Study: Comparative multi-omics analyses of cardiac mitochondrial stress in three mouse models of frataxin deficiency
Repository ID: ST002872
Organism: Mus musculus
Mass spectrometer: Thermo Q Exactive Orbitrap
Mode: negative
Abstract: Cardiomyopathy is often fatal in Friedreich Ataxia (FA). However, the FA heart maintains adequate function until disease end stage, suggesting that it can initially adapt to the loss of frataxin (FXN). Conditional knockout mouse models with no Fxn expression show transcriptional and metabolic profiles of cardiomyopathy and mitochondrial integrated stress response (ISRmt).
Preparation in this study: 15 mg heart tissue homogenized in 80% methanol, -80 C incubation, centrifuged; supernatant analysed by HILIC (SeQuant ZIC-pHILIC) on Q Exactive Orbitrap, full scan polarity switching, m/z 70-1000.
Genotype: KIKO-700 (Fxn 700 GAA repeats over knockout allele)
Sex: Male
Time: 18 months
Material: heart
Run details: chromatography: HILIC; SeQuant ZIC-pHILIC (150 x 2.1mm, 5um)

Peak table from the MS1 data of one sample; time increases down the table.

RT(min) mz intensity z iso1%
17.32 365.031 2.2e4 - -
17.32 141.011 2.1e4 - -
17.32 127.034 1.3e4 - -
17.32 440.946 1.2e4 - -
17.34 161.035 7.1e4 - -
17.34 135.031 4.9e4 - -
17.34 161.024 3.6e4 - -
17.34 177.032 3.1e4 - -
17.34 76.012 2.4e4 - -
17.34 128.030 2.0e4 - -
17.34 119.025 1.8e4 - -
17.34 148.023 1.6e4 - -
17.34 125.061 1.3e4 - -
17.34 158.939 1.3e4 - -
17.34 235.953 1.2e4 - -
17.37 291.027 3.8e4 - -
17.37 119.947 1.6e4 - -
17.39 116.972 1.3e5 - -
17.39 260.976 8.9e4 - -
17.39 181.009 5.8e4 - -
17.39 149.061 4.9e4 - -
17.39 364.960 3.9e4 - -
17.39 328.984 2.2e4 - -
17.39 142.996 2.0e4 - -
17.39 141.023 1.9e4 - -
17.41 143.991 6.0e4 - -
17.41 118.969 4.4e4 - -
17.41 100.985 1.6e4 - -
17.41 129.970 1.4e4 - -
17.43 148.040 3.0e4 - -
17.43 169.050 2.6e4 - -
17.43 119.031 1.2e4 - -
17.46 121.031 9.5e4 1 11
17.46 204.970 2.6e4 - -
17.46 446.964 2.1e4 - -
17.46 463.012 1.9e4 - -
17.46 175.040 1.5e4 - -
17.46 380.935 1.3e4 - -
17.48 152.035 1.3e5 - -
17.48 146.966 1.2e5 - -
17.48 127.001 9.1e4 - -
17.48 305.023 6.9e4 - -
17.48 94.030 6.3e4 - -
17.48 127.040 6.1e4 - -
17.48 263.012 4.1e4 - -
17.48 180.017 2.2e4 - -
17.48 105.038 1.8e4 - -
17.48 258.913 1.3e4 - -
17.50 246.981 5.2e4 - -
17.50 150.056 4.9e4 - -
17.50 135.031 4.6e4 - -
17.50 387.026 3.3e4 - -
17.50 261.017 2.4e4 - -
17.50 345.015 2.3e4 - -
17.50 410.987 1.3e4 - -
17.50 286.974 1.3e4 - -
